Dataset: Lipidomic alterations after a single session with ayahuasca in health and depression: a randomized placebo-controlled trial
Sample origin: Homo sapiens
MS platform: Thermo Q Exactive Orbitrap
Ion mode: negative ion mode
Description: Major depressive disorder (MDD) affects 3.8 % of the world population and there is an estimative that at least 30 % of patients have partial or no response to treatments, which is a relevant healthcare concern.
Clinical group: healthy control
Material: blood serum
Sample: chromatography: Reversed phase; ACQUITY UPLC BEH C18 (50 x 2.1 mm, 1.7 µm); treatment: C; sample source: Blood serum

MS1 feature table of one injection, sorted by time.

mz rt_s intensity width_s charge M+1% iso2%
287.2231 725 1.8e5 8 - - -
215.1289 726 3.7e5 85 - - -
477.2706 726 2.6e5 69 - - -
409.4051 726 2.6e5 19 - - -
209.0672 726 2.5e5 12 - - -
487.2546 726 2.1e5 33 - - -
670.5744 726 1.8e5 4 - - -
241.1810 727 3.5e5 87 - - -
391.2339 727 2.2e5 6 - - -
475.1752 727 2.1e5 13 - - -
353.1739 727 1.5e5 4 - - -
329.2335 727 3.2e5 98 - - -
247.1187 727 2.2e5 14 - - -
325.1422 727 1.9e5 10 - - -
169.0506 727 1.7e5 5 - - -
192.1395 728 5.2e5 92 - - -
242.2208 728 4.5e5 84 - - -
341.2698 728 3.7e5 101 - - -
184.0980 728 3.4e5 98 - - -
158.1267 728 3.0e5 125 - - -
383.3168 728 2.4e5 15 - - -
410.1634 728 2.4e5 15 - - -
221.1548 728 2.1e5 6 - - -
329.1972 728 2.1e5 17 - - -
501.2709 728 1.9e5 14 - - -
515.2848 728 1.6e5 4 - - -
445.2442 729 4.4e5 77 - - -
183.1027 729 3.2e5 117 - - -
125.0972 729 2.5e5 73 - - -
267.1239 729 2.5e5 8 - - -
450.1984 729 2.3e5 39 - - -
377.1821 729 2.2e5 10 - - -
341.3063 729 2.2e5 17 - - -
261.1707 729 2.1e5 12 - - -
297.1706 729 2.1e5 9 - - -
126.9051 729 2.0e5 11 - - -
451.3796 729 1.7e5 5 - - -
369.2645 729 1.6e5 5 - - -
684.5983 729 4.0e5 88 - - -
377.2183 729 3.0e5 79 - - -
447.2238 729 2.8e5 42 - - -
343.1402 729 2.5e5 6 - - -
371.2441 729 2.2e5 9 - - -
515.3225 729 2.1e5 10 - - -
380.1573 729 2.0e5 11 - - -
313.2749 729 1.9e5 13 - - -
509.4213 729 1.8e5 4 - - -
301.0109 729 1.6e5 5 - - -
491.2487 729 1.6e5 8 - - -
561.3270 730 2.9e5 67 - - -
355.1761 730 2.9e5 34 - - -
261.1346 730 2.9e5 112 - - -
369.1282 730 2.5e5 15 - - -
282.2522 730 2.3e5 39 - - -
387.2754 730 2.2e5 9 - - -
371.2804 730 2.1e5 16 - - -
375.1665 731 4.9e5 83 - - -
345.1920 731 3.5e5 94 - - -
285.1711 731 3.1e5 108 - - -
387.2388 731 2.7e5 9 - - -
197.0820 731 2.6e5 40 - - -
112.0769 731 2.4e5 70 - - -
517.2651 731 2.2e5 19 - - -
365.2360 731 1.8e5 7 - - -
253.2174 732 5.0e5 95 - - -
361.1872 732 4.0e5 89 - - -
301.1295 732 3.4e5 116 - - -
311.1270 732 2.9e5 84 - - -
321.1556 732 2.7e5 84 - - -
325.2009 732 2.7e5 47 - - -
501.3069 732 2.3e5 20 - - -
337.2053 732 2.2e5 12 - - -
423.4208 732 2.2e5 14 - - -
197.1183 732 1.7e5 15 - - -
264.1606 732 1.7e5 5 - - -
397.1999 732 1.7e5 6 - - -
325.3114 732 4.7e5 74 - - -
213.1134 732 3.7e5 107 - - -
301.2022 732 3.4e5 110 - - -
266.1516 732 3.3e5 106 - - -
279.1639 732 2.3e5 12 - - -
203.0926 732 2.2e5 18 - - -
201.1498 732 2.2e5 12 - - -
214.1895 732 2.1e5 24 - - -
467.2053 732 2.1e5 15 - - -
122.0329 732 1.7e5 4 - - -
375.2029 733 4.7e5 96 - - -
227.0926 733 4.1e5 113 - - -
187.1340 733 3.4e5 92 - - -
271.1917 733 3.3e5 108 - - -
367.2854 733 3.0e5 88 - - -
848.5417 733 2.6e5 21 - - -
135.0452 733 2.5e5 34 - - -
395.3528 733 2.3e5 11 - - -
347.2077 733 2.0e5 37 - - -
117.0558 733 1.8e5 27 - - -
255.1240 734 5.0e5 76 - - -
151.0401 734 2.9e5 94 - - -
302.9991 734 2.1e5 8 - - -
128.0355 734 2.0e5 4 - - -
736.5284 734 2.0e5 16 - - -
343.1763 735 4.3e5 86 - - -
373.2233 735 3.5e5 100 - - -
141.0227 735 2.7e5 15 - - -
245.1395 735 2.6e5 107 - - -
280.9789 735 2.3e5 31 - - -
186.0311 735 1.8e5 9 - - -
381.1323 735 1.8e5 12 - - -
523.2560 735 1.6e5 6 - - -
283.1553 735 3.3e5 105 - - -
471.2597 735 2.6e5 11 - - -
110.9758 735 2.5e5 62 - - -
283.2283 735 2.3e5 37 - - -
431.2651 735 1.9e5 9 - - -
197.9632 736 2.7e5 47 - - -
131.0714 736 2.6e5 25 - - -
459.2238 736 2.4e5 37 - - -
166.0874 736 2.2e5 71 - - -
325.1653 736 2.1e5 4 - - -
849.5453 736 1.9e5 4 - - -
369.1918 736 1.8e5 16 - - -
341.3061 736 1.7e5 11 - - -
194.9886 736 1.6e5 4 - - -
514.3049 737 1.7e5 11 - - -
215.1653 737 4.1e5 68 - - -
399.2029 737 3.2e5 72 - - -
383.1437 737 2.6e5 35 - - -
321.1113 737 2.6e5 42 - - -
253.1075 737 2.5e5 43 - - -
320.1100 737 2.3e5 33 - - -
355.2127 737 2.3e5 10 - - -
394.2707 737 2.0e5 12 - - -
259.0825 737 1.4e5 6 - - -
125.0608 738 1.6e5 7 - - -
275.1503 739 4.8e5 116 - - -
289.1294 739 4.0e5 74 - - -
257.2124 739 3.6e5 89 - - -
670.5739 739 2.1e5 7 - - -
317.1244 739 2.0e5 15 - - -
172.1061 739 1.9e5 7 - - -
257.0521 739 1.4e5 10 - - -
423.1794 740 3.1e5 105 - - -
153.0921 740 3.1e5 94 - - -
100.9337 740 2.1e5 8 - - -
478.2293 740 2.0e5 11 - - -
392.1564 740 1.8e5 9 - - -
294.1793 740 3.9e5 83 - - -
352.2129 740 2.5e5 17 - - -
287.0448 740 2.2e5 16 - - -
315.2541 740 2.1e5 28 - - -
279.1006 740 2.1e5 15 - - -
465.9869 740 1.9e5 15 - - -
501.2709 740 1.9e5 11 - - -
133.9918 741 3.0e5 115 - - -
195.1028 741 2.2e5 18 - - -
314.1684 741 1.6e5 10 - - -
411.1792 742 2.6e5 111 - - -
523.2563 742 1.9e5 7 - - -
483.1735 742 1.8e5 24 - - -
303.1451 743 3.8e5 111 - - -
422.3022 743 2.5e5 37 - - -
267.2331 743 2.0e5 22 - - -
343.2489 743 1.9e5 28 - - -
423.4208 743 1.8e5 19 - - -
137.0608 743 1.7e5 10 - - -
215.0100 743 1.7e5 20 - - -
351.1580 743 1.7e5 5 - - -
170.9112 743 1.6e5 5 - - -
515.3225 743 1.4e5 9 - - -
159.1026 743 2.4e5 106 - - -
245.1759 743 2.1e5 14 - - -
387.2390 743 1.9e5 14 - - -
387.2756 743 1.8e5 4 - - -
141.0921 743 1.7e5 6 - - -
155.1078 744 3.7e5 123 - - -
355.1530 744 2.2e5 4 - - -
291.1452 744 2.1e5 46 - - -
382.3411 744 2.0e5 22 - - -
323.1267 744 1.7e5 7 - - -
369.1684 744 1.6e5 3 - - -
186.1136 745 4.7e5 106 - - -
337.2054 745 1.9e5 13 - - -
299.1136 745 1.7e5 5 - - -
383.2805 745 3.5e5 108 - - -
199.1341 745 3.4e5 100 - - -
396.1468 745 3.0e5 53 - - -
371.2803 745 2.2e5 13 - - -
150.0019 746 2.1e5 45 - - -
206.1551 746 2.1e5 20 - - -
481.2213 746 2.0e5 6 - - -
495.2250 746 1.9e5 13 - - -
126.0925 746 1.8e5 7 - - -
111.0452 746 1.7e5 8 - - -
172.9580 746 1.7e5 16 - - -
509.2526 746 1.6e5 4 - - -
153.0227 746 1.4e5 4 - - -
217.0126 747 2.7e5 12 - - -
475.2911 747 2.6e5 15 - - -
489.1914 747 2.3e5 28 - - -
211.0977 747 2.3e5 45 - - -
329.1972 747 2.2e5 12 - - -
297.1706 747 2.0e5 20 - - -
670.5741 747 2.0e5 4 - - -
287.9945 747 1.8e5 17 - - -
247.1187 747 1.8e5 12 - - -
225.1497 747 1.5e5 6 - - -
212.1293 748 3.7e5 99 - - -
369.2646 748 1.7e5 9 - - -
431.2652 748 1.6e5 6 - - -
425.1950 748 1.6e5 7 - - -
451.2108 748 3.9e5 82 - - -
311.2229 748 3.2e5 93 - - -
214.1087 748 2.1e5 27 - - -
144.1111 748 2.0e5 29 - - -
409.4050 748 1.7e5 12 - - -
129.0307 748 1.6e5 5 - - -
819.5948 748 1.5e5 7 - - -
127.0765 749 3.5e5 121 - - -
385.2597 749 2.0e5 15 - - -
341.2065 749 2.0e5 18 - - -
517.3013 749 1.9e5 43 - - -
353.3425 749 1.7e5 4 - - -
287.2229 749 1.6e5 5 - - -
259.0823 749 1.5e5 4 - - -
495.4420 750 2.5e5 32 - - -
201.1497 750 2.1e5 21 - - -
281.1750 750 2.0e5 14 - - -
383.3167 750 1.7e5 12 - - -
287.1139 751 3.7e5 124 - - -
243.0874 751 2.8e5 86 - - -
217.0136 751 2.8e5 17 - - -
141.0225 751 2.3e5 5 - - -
338.2397 751 2.2e5 30 - - -
379.2507 751 2.1e5 12 - - -
452.2141 751 1.9e5 9 - - -
313.1296 751 3.6e5 54 - - -
311.2593 751 3.1e5 82 - - -
431.1918 751 2.3e5 11 - - -
509.3539 751 2.0e5 14 - - -
145.0870 751 2.0e5 21 - - -
523.2558 751 1.9e5 12 - - -
317.0369 751 1.8e5 11 - - -
371.2439 751 1.8e5 7 - - -
447.2716 751 1.5e5 7 - - -
202.0295 752 3.5e5 7 - - -
351.1580 752 2.3e5 5 - - -
341.1605 752 2.2e5 19 - - -
243.1966 752 1.9e5 38 - - -
531.3173 752 1.7e5 10 - - -
313.1750 753 2.9e5 103 - - -
197.0820 753 2.6e5 18 - - -
418.2154 753 2.4e5 28 - - -
420.1878 753 1.9e5 7 - - -
451.3795 753 1.7e5 10 - - -
259.1189 754 5.0e5 127 - - -
353.3062 754 2.1e5 25 - - -
343.1401 754 2.0e5 15 - - -
137.0608 754 1.8e5 8 - - -
297.2073 754 1.8e5 5 - - -
425.3639 754 1.8e5 12 - - -
313.2750 754 1.7e5 13 - - -
399.2026 754 2.3e5 23 - - -
168.0303 754 2.2e5 23 - - -
295.1535 754 1.9e5 8 - - -
240.1605 754 1.4e5 8 - - -
195.1027 754 1.4e5 4 - - -
395.1663 755 1.8e5 15 - - -
165.0669 755 1.8e5 4 - - -
377.1824 755 1.7e5 9 - - -
314.1686 756 2.0e5 24 - - -
369.1916 756 1.9e5 9 - - -
381.1322 756 1.6e5 4 - - -
494.2244 756 2.8e5 42 - - -
489.2707 756 2.5e5 16 - - -
214.1087 756 1.9e5 28 - - -
159.9756 756 1.6e5 6 - - -
484.3125 757 2.3e5 5 - - -
267.1239 757 2.1e5 26 - - -
297.1347 757 2.0e5 12 - - -
469.1578 757 2.0e5 30 - - -
279.1638 757 1.9e5 13 - - -
424.3878 757 1.8e5 11 - - -
391.2338 757 1.8e5 5 - - -
313.2022 757 1.8e5 10 - - -
467.3741 757 1.7e5 15 - - -
315.2540 758 2.4e5 28 - - -
360.0170 758 2.3e5 27 - - -
450.1982 759 2.4e5 42 - - -
355.1529 759 2.2e5 13 - - -
369.2644 759 1.7e5 7 - - -
520.2798 759 2.2e5 24 - - -
531.2819 759 2.1e5 15 - - -
357.1321 759 2.0e5 5 - - -
670.5737 759 1.7e5 13 - - -
478.2296 760 2.1e5 27 - - -
323.0904 760 1.9e5 37 - - -
352.2129 761 1.9e5 6 - - -
287.9943 761 1.8e5 5 - - -
257.2397 761 1.8e5 12 - - -
385.2234 761 1.8e5 4 - - -
282.2523 761 1.5e5 4 - - -
241.0717 762 2.8e5 44 - - -
515.3001 762 1.8e5 7 - - -
313.2750 762 1.8e5 9 - - -
455.2053 762 1.7e5 4 - - -
125.9948 762 2.8e5 104 - - -
687.5720 762 2.2e5 17 - - -
247.1187 762 2.1e5 25 - - -
302.9991 762 2.0e5 29 - - -
269.1028 762 1.9e5 7 - - -
165.0670 762 1.8e5 26 - - -
195.1029 762 1.4e5 4 - - -
327.1452 763 2.9e5 42 - - -
467.3129 763 2.2e5 5 - - -
153.0227 763 2.0e5 18 - - -
459.9702 763 1.6e5 9 - - -
351.1579 764 2.4e5 31 - - -
255.1604 764 2.1e5 30 - - -
353.2160 764 2.1e5 8 - - -
383.3168 764 1.8e5 6 - - -
408.1511 764 1.6e5 6 - - -
173.1183 765 3.5e5 125 - - -
438.1983 765 1.9e5 20 - - -
716.5237 765 1.5e5 8 - - -
353.1374 765 4.4e5 38 - - -
217.0138 765 2.8e5 10 - - -
323.2209 765 2.3e5 19 - - -
275.1140 765 1.9e5 4 - - -
286.0032 765 1.9e5 14 - - -
283.1187 765 1.7e5 20 - - -
509.3557 765 1.7e5 17 - - -
519.1491 766 2.5e5 70 - - -
137.0609 766 1.6e5 6 - - -
340.2939 766 1.6e5 12 - - -
407.1480 766 1.5e5 9 - - -
487.2907 766 1.4e5 4 - - -
349.1423 767 3.4e5 33 - - -
295.0955 767 2.7e5 79 - - -
459.3272 767 2.2e5 15 - - -
425.1949 767 2.2e5 19 - - -
469.2215 767 2.1e5 6 - - -
139.0765 767 2.0e5 30 - - -
439.2106 767 1.8e5 9 - - -
329.1970 767 1.7e5 6 - - -
101.0609 768 2.1e5 44 - - -
320.1101 768 2.1e5 23 - - -
131.0714 768 1.9e5 20 - - -
282.2522 768 1.8e5 7 - - -
487.2545 768 1.6e5 6 - - -
126.0925 768 1.6e5 5 - - -
381.2048 768 1.5e5 18 - - -
369.1685 769 2.0e5 22 - - -
343.0371 769 1.8e5 27 - - -
775.5475 770 3.0e5 34 - - -
467.2057 770 2.9e5 38 - - -
206.1551 770 1.6e5 9 - - -
413.1947 770 1.5e5 9 - - -
522.2558 770 1.5e5 9 - - -
357.2284 770 2.0e5 19 - - -
343.1398 770 1.9e5 6 - - -
425.1588 771 1.9e5 7 - - -
421.1636 771 1.8e5 11 - - -
508.2397 771 1.7e5 9 - - -
357.1322 771 1.7e5 18 - - -
742.5393 771 1.4e5 8 - - -
353.1735 772 2.8e5 45 - - -
241.0713 772 2.6e5 29 - - -
397.1621 772 2.4e5 56 - - -
355.1530 772 2.2e5 24 - - -
195.1028 772 2.0e5 12 - - -
277.1294 772 1.8e5 7 - - -
145.0871 772 1.7e5 5 - - -
452.2140 772 1.7e5 24 - - -
220.9811 772 1.5e5 6 - - -
497.1674 773 4.5e5 85 - - -
392.1564 773 2.6e5 33 - - -
380.1570 773 1.8e5 26 - - -
509.2522 773 1.8e5 21 - - -
253.0849 773 1.8e5 20 - - -
347.2077 773 1.7e5 12 - - -
297.1348 773 1.4e5 5 - - -
396.1465 773 3.6e5 36 - - -
536.2714 773 2.4e5 39 - - -
334.9706 773 2.1e5 13 - - -
395.1661 773 1.8e5 12 - - -
491.2454 773 1.8e5 10 - - -
480.2452 773 1.6e5 8 - - -
455.2059 773 1.6e5 7 - - -
457.2810 773 1.4e5 5 - - -
307.0956 774 3.6e5 67 - - -
367.1529 774 3.3e5 85 - - -
335.1268 774 3.0e5 73 - - -
339.1579 774 2.8e5 44 - - -
337.1062 774 1.9e5 16 - - -
503.2863 774 1.8e5 15 - - -
343.2489 774 1.4e5 6 - - -
434.2030 774 1.4e5 8 - - -
279.1006 775 2.8e5 40 - - -
381.1322 775 1.9e5 25 - - -
341.2067 775 1.8e5 9 - - -
